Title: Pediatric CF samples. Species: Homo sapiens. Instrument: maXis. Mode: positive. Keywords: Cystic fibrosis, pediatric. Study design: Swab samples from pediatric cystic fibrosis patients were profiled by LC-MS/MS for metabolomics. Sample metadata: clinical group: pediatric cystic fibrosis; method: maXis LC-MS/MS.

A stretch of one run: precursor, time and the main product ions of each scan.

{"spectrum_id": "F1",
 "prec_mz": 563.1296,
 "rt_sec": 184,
 "peaks": [[251.1242, 100], [252.1276, 12], [517.1262, 10], [337.1028, 9], [313.0583, 7], [445.0958, 5], [325.0609, 5], [518.1194, 5], [365.1342, 5], [535.1384, 5], [427.0923, 5], [385.0830, 4], [403.0936, 4], [219.0148, 4], [355.0630, 4], [201.0060, 3], [301.0644, 3], [237.0180, 3], [421.0932, 3], [327.0870, 3], [333.0419, 3], [154.0721, 2], [153.0566, 2], [219.0540, 2], [221.0195, 2], [501.0631, 2], [175.0956, 2], [220.1068, 2]]}

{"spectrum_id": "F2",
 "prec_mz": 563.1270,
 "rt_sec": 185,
 "peaks": [[251.1221, 100], [337.1046, 31], [252.1232, 19], [313.0531, 11], [351.1231, 6], [237.0259, 6], [304.0385, 6], [365.1341, 6], [251.0896, 6], [142.9974, 5], [283.1505, 5], [501.1676, 5], [295.0531, 5], [385.0829, 5], [441.1695, 5], [236.0060, 4], [219.0150, 4], [388.1542, 4], [257.0298, 4], [359.0499, 4], [254.0957, 4], [333.0403, 4], [330.0069, 4], [272.0256, 4], [343.6833, 4], [193.0401, 4], [388.1275, 3], [427.0938, 3]]}

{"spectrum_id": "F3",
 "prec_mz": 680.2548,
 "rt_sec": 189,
 "peaks": [[365.1340, 100], [337.1039, 40], [366.1377, 19], [338.1078, 9], [367.1367, 3], [339.1120, 2]]}

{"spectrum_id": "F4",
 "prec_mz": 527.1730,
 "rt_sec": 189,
 "peaks": [[527.1737, 100], [525.2825, 53], [465.1714, 23], [330.0871, 17], [299.0879, 16], [329.0779, 16], [169.0449, 15], [283.1505, 14], [383.1342, 13], [337.1030, 12], [467.1495, 12], [279.1097, 11], [384.1517, 11], [229.0902, 10], [283.1783, 9], [251.1086, 9], [249.1046, 9], [99.0271, 9], [250.1069, 9], [265.1441, 9], [468.1701, 9], [215.0495, 8], [249.0850, 8], [268.0728, 8], [503.0063, 8], [319.1421, 8], [265.1741, 8], [283.1051, 8]]}

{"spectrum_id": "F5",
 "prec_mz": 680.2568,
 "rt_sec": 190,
 "peaks": [[365.1346, 100], [337.1025, 38], [366.1363, 20], [338.1075, 11], [367.1427, 4]]}

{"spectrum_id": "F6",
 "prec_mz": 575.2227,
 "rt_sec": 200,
 "peaks": [[337.1014, 100], [365.1325, 86], [366.1371, 36], [338.1049, 24], [261.1038, 22], [233.0758, 17], [209.1476, 15], [262.1087, 10], [181.0429, 9], [407.0584, 7], [315.0759, 7], [367.1358, 7], [408.1380, 7], [343.0316, 6], [113.0544, 6], [181.0745, 6], [452.1797, 6], [556.1057, 6], [263.0708, 6], [105.0757, 5], [210.0504, 5], [413.8261, 5], [131.0454, 5], [184.1227, 5], [250.1117, 5], [326.1583, 5], [267.1458, 5], [293.1033, 5]]}

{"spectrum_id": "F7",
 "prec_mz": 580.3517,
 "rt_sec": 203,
 "peaks": [[337.1025, 100], [265.1392, 53], [267.1543, 45], [338.1069, 23], [207.1003, 23], [266.1392, 11], [267.1190, 10], [265.1007, 9], [181.0459, 8], [365.1342, 7], [387.1471, 7], [87.0412, 6], [368.1281, 4], [131.0647, 4], [268.1537, 4], [145.0834, 4], [364.0735, 4], [175.0950, 4], [377.2707, 3], [272.1053, 3], [195.0989, 3], [218.0550, 3], [269.1336, 3], [339.1019, 3], [255.0222, 3], [377.8587, 3], [255.1001, 3], [309.1818, 3]]}

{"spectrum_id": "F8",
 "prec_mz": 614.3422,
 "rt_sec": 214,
 "peaks": [[614.3487, 100], [267.1529, 54], [181.0450, 24], [268.1564, 24], [369.2139, 20], [366.1314, 19], [167.0728, 13], [417.1538, 13], [298.1157, 12], [319.1421, 12], [155.0586, 12], [151.0445, 11], [333.1590, 10], [365.1253, 10], [130.0549, 10], [303.1204, 10], [249.1154, 9], [388.1425, 9], [337.0965, 9], [611.3437, 9], [341.9639, 9], [480.4746, 9], [176.0751, 9], [297.3598, 9], [367.2049, 9], [307.0739, 8], [503.1232, 8], [383.1471, 8]]}

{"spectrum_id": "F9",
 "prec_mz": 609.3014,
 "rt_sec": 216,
 "peaks": [[267.1536, 100], [365.1339, 13], [268.1586, 12], [366.1368, 4], [337.1041, 4], [269.1593, 3]]}

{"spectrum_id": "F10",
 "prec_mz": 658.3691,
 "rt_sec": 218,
 "peaks": [[337.1004, 100], [658.3703, 100], [150.0627, 29], [551.7914, 27], [588.7186, 27], [301.0323, 25], [143.0761, 24], [301.0813, 24], [341.1916, 24], [354.9999, 24], [365.1292, 23], [106.0310, 22], [225.1096, 22], [275.0825, 22], [330.0768, 22], [137.0575, 21], [641.1846, 21], [235.0910, 20], [161.0545, 20], [435.0233, 20], [393.1001, 19], [478.9582, 19], [399.1294, 19], [181.0486, 19], [421.0738, 19], [655.2990, 19], [233.0693, 18], [235.0550, 18]]}

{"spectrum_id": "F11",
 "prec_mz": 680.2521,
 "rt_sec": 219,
 "peaks": [[365.1346, 100], [337.1024, 52], [366.1364, 27], [338.1048, 10], [367.1413, 2]]}

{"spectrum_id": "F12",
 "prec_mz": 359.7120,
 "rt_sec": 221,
 "peaks": [[163.0721, 100], [105.0291, 45], [181.0448, 18], [197.0091, 14], [164.0758, 13], [106.0313, 12], [133.0840, 11], [177.1097, 9], [178.9971, 9], [137.0957, 8], [149.0187, 6], [277.0965, 6], [241.0714, 6], [259.0882, 6], [123.0764, 6], [123.0436, 5], [177.0022, 5], [195.0799, 5], [215.0169, 5], [173.0715, 5], [243.0224, 5], [127.0336, 5], [208.9875, 5], [212.0535, 4], [228.1061, 4], [138.0592, 4], [98.0562, 4], [77.0334, 4]]}

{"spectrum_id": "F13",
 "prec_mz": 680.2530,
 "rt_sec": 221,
 "peaks": [[365.1342, 100], [337.1031, 44], [366.1385, 18], [338.1053, 8], [367.1409, 5], [243.0955, 3], [339.1122, 3], [365.1893, 2]]}

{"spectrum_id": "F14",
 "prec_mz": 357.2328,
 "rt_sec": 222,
 "peaks": [[163.0727, 100], [105.0304, 45], [215.0183, 18], [238.0342, 10], [251.0794, 10], [235.9978, 8], [177.1025, 8], [285.0992, 8], [355.2821, 8], [197.0074, 8], [149.0183, 6], [184.0969, 6], [123.1149, 6], [196.0874, 6], [89.0529, 6], [221.0802, 6], [200.0414, 6], [103.0454, 5], [214.1032, 5], [287.1512, 5], [147.0570, 5], [250.1546, 5], [262.1223, 5], [275.0877, 5], [158.0125, 5], [293.1209, 5], [252.0742, 5], [256.0457, 5]]}

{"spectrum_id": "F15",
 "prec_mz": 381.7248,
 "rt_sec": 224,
 "peaks": [[133.0800, 100], [196.0803, 63], [233.0639, 43], [149.0560, 40], [87.0405, 34], [262.1245, 33], [379.1740, 29], [251.0762, 29], [323.1370, 28], [379.2047, 28], [216.0575, 26], [263.1262, 25], [177.1118, 25], [207.0582, 25], [165.0139, 24], [277.0998, 24], [123.0338, 24], [283.1718, 24], [306.1346, 23], [283.1001, 23], [223.1823, 23], [105.0257, 22], [253.1423, 22], [183.0681, 22], [89.0557, 21], [167.0197, 21], [174.0402, 21], [182.0440, 21]]}

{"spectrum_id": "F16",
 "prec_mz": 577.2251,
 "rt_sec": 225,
 "peaks": [[265.1392, 100], [337.1035, 86], [365.1331, 71], [577.2285, 57], [261.1068, 19], [338.1108, 13], [267.1534, 12], [233.0759, 10], [366.1378, 9], [266.1428, 7], [339.1069, 6], [337.0496, 5], [307.1514, 4], [262.1061, 4], [243.0953, 4], [298.1032, 4], [262.1789, 4], [365.2022, 4], [279.1201, 3], [337.1904, 3], [411.0977, 3], [225.1442, 3], [319.1002, 3], [412.0813, 3], [465.1953, 3], [263.1177, 3], [562.0972, 3], [260.9537, 3]]}

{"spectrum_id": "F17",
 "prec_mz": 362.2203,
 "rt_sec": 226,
 "peaks": [[163.0722, 100], [105.0293, 56], [106.0342, 11], [164.0756, 9], [243.0990, 6], [181.0437, 6], [137.0928, 4], [226.0744, 4], [231.1074, 4], [319.0981, 3], [277.0779, 3], [215.0238, 3], [268.0675, 3], [237.0212, 3], [245.0897, 3], [305.1370, 3], [255.0376, 3], [273.1303, 3], [327.0697, 3], [232.9059, 3], [271.2083, 3], [336.1635, 3], [233.1036, 3], [346.9906, 3], [200.0554, 3], [332.1033, 3], [165.0771, 3], [206.1093, 3]]}

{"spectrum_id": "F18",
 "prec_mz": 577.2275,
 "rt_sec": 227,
 "peaks": [[265.1378, 100], [337.1035, 71], [365.1348, 35], [261.1072, 14], [338.1057, 14], [267.1576, 11], [366.1424, 10], [266.1413, 9], [263.1244, 5], [225.1414, 5], [367.1423, 4], [477.1186, 4], [291.1158, 4], [262.1062, 3], [261.0757, 3], [351.1751, 3], [321.9839, 3], [173.1298, 3], [234.0786, 3], [291.9497, 3], [312.9662, 3], [307.1519, 3], [409.2369, 3], [253.0011, 3], [339.1190, 3], [555.7849, 3], [160.9916, 3], [233.0707, 3]]}

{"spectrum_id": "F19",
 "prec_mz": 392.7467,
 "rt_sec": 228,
 "peaks": [[133.0820, 100], [105.0284, 65], [233.0837, 37], [199.0491, 34], [167.0717, 34], [321.1655, 34], [222.1402, 31], [291.1012, 31], [177.1090, 31], [195.0458, 30], [225.1072, 29], [149.0140, 29], [175.0638, 28], [127.0359, 28], [137.0532, 26], [356.1347, 25], [117.0896, 25], [119.0422, 24], [238.0954, 24], [162.0638, 23], [190.0635, 23], [205.1840, 23], [234.0708, 23], [95.0448, 23], [181.0872, 23], [313.0724, 23], [313.1001, 23], [376.1621, 22]]}

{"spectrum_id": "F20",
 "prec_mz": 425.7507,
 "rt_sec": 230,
 "peaks": [[133.0820, 100], [177.1067, 98], [89.0554, 47], [180.9861, 42], [221.1379, 42], [181.0440, 36], [167.0695, 29], [239.1476, 25], [102.0615, 20], [243.1149, 20], [131.0696, 20], [205.0868, 19], [95.0436, 18], [225.1413, 17], [309.1826, 16], [403.2140, 16], [105.0300, 15], [134.0814, 15], [150.0569, 15], [179.0664, 15], [115.0747, 15], [110.0318, 13], [144.0751, 13], [283.1693, 13], [404.7185, 13], [152.9934, 13], [168.0729, 13], [337.6591, 13]]}

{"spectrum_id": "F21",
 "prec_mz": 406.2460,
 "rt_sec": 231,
 "peaks": [[272.1466, 100], [273.1490, 18], [133.0829, 11], [149.0895, 9], [289.0892, 7], [246.1004, 7], [233.0785, 7], [315.1403, 7], [281.0177, 6], [380.2007, 6], [209.0741, 6], [404.1857, 6], [325.0247, 6], [123.0395, 5], [145.0108, 5], [195.1170, 5], [131.0776, 5], [144.1089, 5], [268.7020, 5], [168.0917, 5], [163.0723, 5], [186.1139, 5], [247.0856, 5], [367.1665, 5], [105.0674, 5], [177.1047, 5], [259.0855, 5], [265.0584, 4]]}

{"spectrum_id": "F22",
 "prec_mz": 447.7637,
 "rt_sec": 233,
 "peaks": [[133.0836, 100], [89.0548, 36], [267.1554, 27], [263.0810, 19], [177.1104, 15], [178.1119, 13], [337.1040, 13], [261.1054, 12], [425.7272, 11], [175.0380, 11], [369.0983, 11], [239.1388, 11], [392.1852, 11], [371.1618, 10], [227.1077, 10], [166.0850, 10], [439.2480, 10], [120.0783, 9], [87.0383, 9], [144.0802, 9], [381.6964, 9], [404.9981, 9], [285.1129, 9], [149.0630, 9], [439.7471, 9], [307.1518, 9], [446.2162, 9], [186.0792, 9]]}

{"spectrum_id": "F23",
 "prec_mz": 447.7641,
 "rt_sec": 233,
 "peaks": [[133.0807, 100], [177.1085, 74], [89.0554, 43], [283.1734, 33], [233.0724, 27], [261.1035, 19], [263.0739, 19], [235.1232, 18], [245.0719, 16], [178.1075, 15], [403.7139, 15], [179.0732, 15], [144.0745, 13], [309.1992, 12], [285.1814, 12], [239.1490, 12], [445.1854, 11], [446.1982, 11], [234.1140, 11], [155.1048, 11], [222.1516, 11], [134.0864, 11], [188.0980, 11], [102.0302, 10], [257.0921, 10], [306.1502, 10], [262.1167, 10], [240.1065, 10]]}

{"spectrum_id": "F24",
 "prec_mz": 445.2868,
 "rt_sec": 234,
 "peaks": [[177.1093, 100], [133.0833, 90], [89.0562, 40], [263.0788, 37], [233.0728, 29], [261.1106, 22], [178.1106, 16], [87.0402, 14], [389.0439, 14], [146.0984, 12], [371.2174, 12], [443.1900, 12], [191.1373, 12], [261.0354, 11], [89.0365, 11], [109.0985, 10], [283.1811, 10], [262.1246, 10], [273.0359, 10], [283.1643, 9], [415.1385, 9], [215.1058, 9], [429.1085, 9], [349.1028, 9], [102.0647, 8], [259.0369, 8], [115.0707, 8], [277.0895, 8]]}

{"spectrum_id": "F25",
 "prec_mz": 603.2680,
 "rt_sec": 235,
 "peaks": [[415.1625, 100], [263.0776, 82], [245.0669, 40], [227.0577, 20], [416.1694, 13], [281.0887, 10], [337.1063, 8], [433.1736, 8], [365.1366, 8], [264.0824, 6], [291.1207, 5], [265.0802, 5], [397.1515, 5], [246.0715, 4], [417.1680, 3], [259.0857, 3], [163.0714, 2], [289.1469, 2]]}

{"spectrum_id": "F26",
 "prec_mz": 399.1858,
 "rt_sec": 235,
 "peaks": [[229.0892, 100], [247.0990, 75], [211.0902, 36], [381.1736, 25], [263.0768, 19], [231.0873, 16], [193.0709, 16], [399.1855, 14], [248.1018, 14], [249.0989, 13], [105.0290, 9], [230.0886, 9], [183.1115, 7], [337.1857, 6], [191.0776, 6], [245.0670, 6], [203.1134, 6], [397.2172, 6], [227.0520, 6], [382.1756, 5], [319.1682, 5], [317.2007, 5], [245.9972, 4], [173.0663, 4], [212.0814, 4], [189.0439, 4], [179.0475, 4], [181.0499, 4]]}

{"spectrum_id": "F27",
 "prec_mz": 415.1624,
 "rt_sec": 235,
 "peaks": [[245.0679, 100], [263.0779, 88], [227.0567, 69], [209.0465, 23], [246.0717, 18], [149.0581, 12], [189.0411, 12], [281.0831, 11], [228.0600, 11], [233.1083, 10], [229.0937, 8], [247.1007, 7], [105.0291, 6], [264.0805, 6], [233.0732, 6], [271.0612, 5], [193.0755, 5], [153.0253, 5], [207.0533, 5], [243.0461, 5], [331.2146, 5], [185.0459, 4], [131.0754, 4], [155.1093, 4], [243.1046, 4], [235.0867, 4], [263.1242, 4], [233.8021, 4]]}

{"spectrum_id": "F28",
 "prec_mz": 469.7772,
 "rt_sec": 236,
 "peaks": [[133.0821, 100], [177.1089, 89], [221.1365, 36], [261.1075, 35], [283.1733, 29], [89.0575, 23], [467.2567, 21], [144.0718, 17], [468.2591, 14], [239.1420, 14], [233.0775, 14], [232.1271, 13], [281.1334, 13], [462.2808, 11], [305.1523, 10], [375.2009, 10], [252.0723, 10], [178.1121, 9], [111.0689, 9], [199.1294, 9], [284.1316, 9], [367.6617, 9], [435.2121, 9], [298.6721, 9], [179.1122, 9], [309.1892, 9], [260.0992, 8], [271.1287, 8]]}

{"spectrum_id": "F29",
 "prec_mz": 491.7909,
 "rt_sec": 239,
 "peaks": [[133.0829, 100], [177.1096, 95], [233.0748, 46], [89.0541, 38], [281.1331, 38], [221.1355, 37], [283.1709, 29], [319.1031, 28], [489.2924, 26], [267.0531, 26], [265.1597, 26], [283.1477, 22], [279.0727, 20], [279.1540, 20], [279.1213, 19], [102.0617, 19], [301.0972, 17], [303.0290, 17], [281.1679, 16], [281.0737, 14], [166.0855, 13], [283.0839, 13], [123.0349, 12], [285.0576, 11], [249.0448, 11], [107.0454, 11], [287.1427, 11], [459.1296, 11]]}

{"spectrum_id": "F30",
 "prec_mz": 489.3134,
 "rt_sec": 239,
 "peaks": [[133.0802, 100], [177.1088, 54], [233.0755, 47], [279.0718, 37], [281.1345, 34], [279.1115, 28], [279.1556, 27], [283.1760, 24], [175.0931, 23], [89.0543, 23], [102.0621, 22], [239.1462, 18], [155.0957, 18], [280.0713, 18], [131.0673, 15], [281.0676, 14], [461.2385, 13], [90.0612, 12], [408.1407, 12], [436.2249, 12], [146.0885, 12], [262.0940, 11], [257.1163, 11], [471.1873, 11], [331.1656, 11], [111.0688, 11], [191.0965, 11], [270.0869, 11]]}

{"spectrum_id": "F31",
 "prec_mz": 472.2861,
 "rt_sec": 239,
 "peaks": [[261.1060, 100], [233.0750, 85], [263.1236, 82], [265.1400, 39], [364.1360, 24], [268.0968, 21], [133.0822, 21], [262.1093, 17], [259.0852, 13], [283.0239, 13], [149.0567, 12], [264.1236, 10], [177.1076, 9], [265.1031, 9], [89.0533, 9], [101.0578, 7], [299.1082, 7], [205.1262, 6], [469.2845, 6], [459.1247, 6], [275.0896, 6], [269.0983, 6], [222.8819, 5], [285.0683, 5], [141.0161, 5], [145.0821, 5], [159.0302, 5], [135.0446, 5]]}

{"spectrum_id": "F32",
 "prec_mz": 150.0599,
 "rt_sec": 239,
 "peaks": [[105.0289, 100], [77.0356, 64], [106.0328, 15], [134.0818, 12], [78.0358, 10], [135.1009, 9], [133.0800, 8], [93.0588, 7], [95.0433, 6]]}

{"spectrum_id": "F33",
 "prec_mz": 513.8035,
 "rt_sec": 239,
 "peaks": [[233.0752, 100], [303.1108, 19], [177.1096, 18], [133.0836, 15], [283.1727, 11], [305.1283, 11], [307.1145, 9], [166.0887, 8], [307.1845, 8], [234.0882, 7], [230.0709, 7], [267.0509, 7], [283.0324, 7], [408.1632, 7], [181.0475, 7], [333.0876, 6], [357.1235, 6], [271.1454, 6], [197.0044, 5], [155.1001, 5], [408.9913, 5], [304.0956, 5], [460.7924, 5], [261.0928, 5], [408.1902, 5], [221.1136, 5], [254.0733, 5], [303.0005, 5]]}

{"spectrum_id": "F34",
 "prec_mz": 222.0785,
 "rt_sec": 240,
 "peaks": [[199.0420, 100], [105.0292, 74], [200.0441, 25], [181.0300, 24], [201.0402, 18], [163.0215, 15], [149.0553, 11], [106.0328, 7], [173.0136, 7], [121.0299, 6], [207.0469, 5], [103.0194, 4], [147.0498, 4], [209.0468, 4], [101.0197, 4], [182.0337, 4], [123.0275, 3], [191.0744, 3], [146.0114, 2], [165.0164, 2]]}

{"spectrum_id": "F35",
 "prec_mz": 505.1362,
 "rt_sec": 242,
 "peaks": [[285.0612, 100], [215.0202, 92], [267.0518, 59], [295.0470, 53], [313.0560, 47], [197.0097, 27], [249.0415, 27], [178.9986, 15], [160.9855, 13], [233.0742, 9], [233.0322, 9], [295.1476, 9], [286.0683, 9], [216.0227, 8], [105.0307, 7], [293.1353, 5], [296.0517, 5], [314.0623, 5], [268.0567, 5], [234.0817, 5], [307.0280, 5], [181.0787, 4], [181.0472, 3], [149.0560, 3], [198.0171, 3], [217.0281, 3], [297.0439, 2], [145.0137, 2]]}

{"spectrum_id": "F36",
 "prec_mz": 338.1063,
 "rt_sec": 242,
 "peaks": [[215.0203, 100], [105.0291, 53], [197.0093, 39], [160.9866, 31], [285.0614, 26], [216.0245, 22], [178.9987, 21], [267.0521, 20], [233.0308, 16], [106.0328, 16], [181.0356, 12], [219.0138, 11], [198.0131, 10], [207.0510, 9], [268.0528, 9], [217.0196, 9], [286.0674, 8], [249.0410, 8], [149.0605, 8], [161.9904, 7], [163.0251, 7], [225.0624, 6], [145.0153, 6], [220.0184, 4], [118.9969, 4], [234.0352, 4], [182.9933, 4], [100.9885, 4]]}

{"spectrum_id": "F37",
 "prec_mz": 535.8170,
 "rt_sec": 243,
 "peaks": [[177.1089, 100], [133.0826, 92], [325.1985, 29], [323.1389, 28], [233.0779, 27], [325.1633, 24], [221.1362, 22], [89.0547, 17], [273.0870, 16], [188.1041, 14], [283.1722, 10], [134.0874, 10], [325.1254, 10], [146.0890, 9], [265.1651, 9], [534.2640, 9], [337.1018, 9], [166.0856, 9], [239.1510, 8], [291.0231, 8], [312.0922, 7], [430.1436, 7], [326.1560, 7], [343.0923, 7], [507.2844, 7], [279.1485, 7], [223.1385, 6], [211.1645, 6]]}

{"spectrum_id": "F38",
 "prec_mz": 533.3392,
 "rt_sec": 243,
 "peaks": [[133.0822, 100], [177.1081, 55], [323.1465, 31], [325.1989, 24], [283.1744, 22], [233.0758, 21], [89.0547, 17], [321.1606, 16], [144.0744, 16], [221.1357, 13], [111.0665, 10], [265.1642, 10], [234.0794, 9], [124.0748, 8], [325.1569, 8], [324.1838, 8], [169.0431, 8], [326.1226, 7], [266.1627, 7], [327.2008, 7], [325.0913, 7], [293.0901, 6], [102.0642, 6], [325.1309, 6], [195.1223, 6], [284.1732, 5], [230.0642, 5], [232.1253, 5]]}

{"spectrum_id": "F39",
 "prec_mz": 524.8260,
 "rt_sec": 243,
 "peaks": [[181.0472, 100], [133.0822, 71], [177.1092, 49], [233.0778, 24], [185.0811, 23], [163.0704, 23], [89.0566, 21], [146.0865, 17], [312.0409, 16], [131.0653, 16], [124.0741, 15], [523.2563, 14], [149.0582, 12], [313.0640, 11], [285.0709, 11], [101.0563, 11], [522.2796, 10], [234.0767, 10], [397.2366, 10], [315.1024, 10], [307.0832, 9], [281.0729, 9], [330.0458, 9], [267.0621, 9], [178.1129, 8], [303.1316, 8], [319.1154, 8], [323.1871, 8]]}

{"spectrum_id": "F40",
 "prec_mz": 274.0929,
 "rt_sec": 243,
 "peaks": [[105.0304, 100], [199.0416, 47], [107.0416, 31], [252.0836, 17], [215.0216, 16], [173.0196, 14], [200.0458, 13], [217.0679, 13], [160.9859, 12], [225.0565, 11], [181.0317, 11], [131.0917, 11], [149.0573, 10], [109.0623, 9], [191.0784, 8], [254.2105, 8], [247.0875, 8], [143.0000, 8], [229.0411, 7], [121.0641, 7], [121.0987, 7], [129.0348, 7], [227.0563, 7], [121.0249, 7], [233.0721, 7], [201.0400, 7], [269.0732, 7], [157.0952, 7]]}

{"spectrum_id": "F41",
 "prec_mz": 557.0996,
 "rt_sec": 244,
 "peaks": [[365.0188, 100], [347.0116, 67], [285.0622, 65], [267.0485, 47], [349.1975, 23], [366.0235, 21], [249.0421, 18], [348.0088, 16], [131.0641, 14], [364.9696, 14], [89.0552, 14], [349.1595, 12], [149.0554, 12], [233.0732, 12], [286.0628, 11], [253.0792, 11], [188.1066, 11], [347.1896, 11], [367.0146, 11], [208.1468, 11], [261.1404, 10], [227.1056, 10], [133.1175, 10], [199.0852, 10], [337.1012, 10], [347.1410, 10], [139.0345, 9], [371.2386, 9]]}

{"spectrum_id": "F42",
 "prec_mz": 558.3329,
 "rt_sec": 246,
 "peaks": [[133.0815, 100], [177.1074, 52], [337.0981, 51], [188.1019, 29], [233.0785, 28], [365.0195, 28], [283.1753, 26], [265.1634, 25], [89.0539, 22], [338.1076, 20], [351.1768, 15], [221.1401, 14], [144.0743, 13], [258.0756, 12], [515.1526, 12], [349.1691, 12], [239.1569, 10], [433.0425, 10], [499.1949, 10], [215.0407, 9], [357.0741, 9], [167.0892, 9], [495.5464, 9], [550.3167, 8], [351.2231, 8], [535.7999, 8], [210.1080, 8], [201.1106, 8]]}

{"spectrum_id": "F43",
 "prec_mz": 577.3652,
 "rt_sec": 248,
 "peaks": [[365.1337, 100], [366.1365, 32], [337.1021, 31], [233.0729, 14], [133.0818, 12], [177.1084, 11], [261.1064, 11], [338.1070, 8], [263.0863, 6], [89.0545, 5], [283.1761, 4], [367.1369, 4], [265.1381, 3], [221.1403, 3], [210.1155, 2], [87.0384, 2], [178.1104, 2], [263.1192, 2]]}

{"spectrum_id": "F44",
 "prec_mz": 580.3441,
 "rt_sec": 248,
 "peaks": [[337.1014, 100], [133.0819, 58], [177.1095, 50], [267.1517, 39], [144.0726, 32], [89.0554, 25], [338.1069, 21], [263.1243, 20], [367.1360, 18], [188.1002, 15], [365.1330, 15], [267.1118, 14], [263.0823, 14], [339.1133, 14], [366.1380, 13], [232.1255, 13], [178.1114, 10], [283.1736, 9], [155.0944, 9], [429.2433, 9], [230.1377, 8], [406.0898, 8], [265.1581, 8], [231.0543, 8], [183.1169, 8], [132.0748, 8], [571.3361, 8], [408.7145, 8]]}

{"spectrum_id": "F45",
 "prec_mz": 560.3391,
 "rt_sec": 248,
 "peaks": [[337.1005, 100], [234.0799, 21], [338.1051, 20], [133.0822, 19], [365.1242, 18], [249.1426, 16], [288.1218, 13], [199.1183, 12], [423.0663, 12], [369.0856, 12], [247.0896, 12], [177.1105, 11], [351.1755, 11], [167.0706, 11], [89.0558, 10], [464.1286, 10], [270.1195, 9], [145.0402, 9], [423.8993, 9], [381.1640, 9], [235.1318, 9], [242.9403, 9], [437.2117, 9], [540.5023, 9], [353.0743, 8], [159.0961, 8], [275.1153, 8], [444.7067, 8]]}

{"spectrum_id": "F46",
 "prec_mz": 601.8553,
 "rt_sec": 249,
 "peaks": [[133.0823, 100], [177.1095, 62], [365.1342, 60], [89.0558, 25], [221.1373, 22], [366.1393, 20], [283.1727, 20], [327.1982, 18], [337.1057, 15], [134.0836, 15], [178.1120, 12], [199.1195, 11], [481.2557, 11], [210.1112, 9], [232.1248, 8], [243.1474, 8], [222.1383, 8], [144.0724, 7], [87.0369, 7], [310.2020, 7], [590.8609, 7], [166.0872, 7], [289.1019, 7], [265.1611, 7], [289.1371, 6], [407.0538, 6], [309.1879, 6], [219.1152, 6]]}

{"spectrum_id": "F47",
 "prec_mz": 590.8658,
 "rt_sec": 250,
 "peaks": [[277.1018, 100], [365.1368, 55], [337.1048, 42], [133.0824, 21], [277.1371, 21], [278.1060, 19], [177.1149, 11], [366.1432, 11], [279.1532, 10], [589.3178, 9], [89.0568, 9], [283.1753, 8], [367.1425, 6], [239.1578, 6], [103.0233, 5], [313.1022, 5], [87.0378, 5], [245.1419, 5], [417.0091, 5], [133.1080, 5], [202.1099, 5], [239.0401, 5], [494.2424, 5], [280.0805, 5], [338.1109, 4], [443.0842, 4], [457.2443, 4], [489.0789, 4]]}

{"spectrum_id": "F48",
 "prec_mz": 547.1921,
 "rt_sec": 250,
 "peaks": [[337.1025, 100], [338.1056, 18], [233.0776, 10], [339.1110, 4]]}

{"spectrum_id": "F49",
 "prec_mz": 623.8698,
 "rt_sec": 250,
 "peaks": [[133.0823, 100], [177.1115, 88], [89.0537, 43], [221.1344, 30], [283.1742, 28], [337.1008, 26], [232.1278, 23], [144.0731, 23], [178.1121, 21], [622.0322, 19], [219.1193, 15], [281.1447, 14], [309.1706, 13], [223.1518, 12], [612.8889, 11], [365.1292, 10], [613.3867, 10], [222.1414, 9], [327.1939, 9], [233.0756, 9], [245.1335, 8], [366.1265, 8], [188.1014, 8], [243.1461, 8], [225.0760, 8], [338.1171, 8], [371.2137, 7], [285.0733, 7]]}

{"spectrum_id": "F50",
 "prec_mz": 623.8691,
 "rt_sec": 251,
 "peaks": [[133.0823, 100], [177.1096, 53], [89.0554, 29], [277.1007, 19], [188.0993, 19], [613.3877, 18], [221.1324, 18], [178.1147, 17], [265.1591, 17], [327.2028, 16], [144.0747, 15], [337.1014, 14], [166.0882, 12], [622.0247, 11], [283.1693, 11], [146.0912, 10], [365.1342, 10], [307.1486, 10], [131.0670, 9], [621.8947, 9], [353.2222, 8], [155.0969, 8], [621.4020, 8], [200.1558, 7], [134.0875, 7], [528.1718, 7], [279.1580, 7], [107.0435, 7]]}

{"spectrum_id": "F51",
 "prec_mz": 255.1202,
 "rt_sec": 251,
 "peaks": [[105.0292, 100], [149.0555, 40], [151.1110, 14], [121.0601, 13], [133.0145, 12], [77.0302, 11], [93.0658, 10], [147.0296, 9], [207.0540, 8], [199.0444, 8], [122.9725, 8], [234.1113, 8], [169.0612, 7], [159.1222, 7], [138.0210, 7], [116.9975, 6], [215.0233, 6], [181.0597, 6], [156.9619, 6], [92.0514, 6], [95.0467, 6], [196.0843, 6], [139.9730, 6], [158.8587, 6], [253.0540, 6], [176.8986, 5], [183.0443, 5], [213.0171, 5]]}
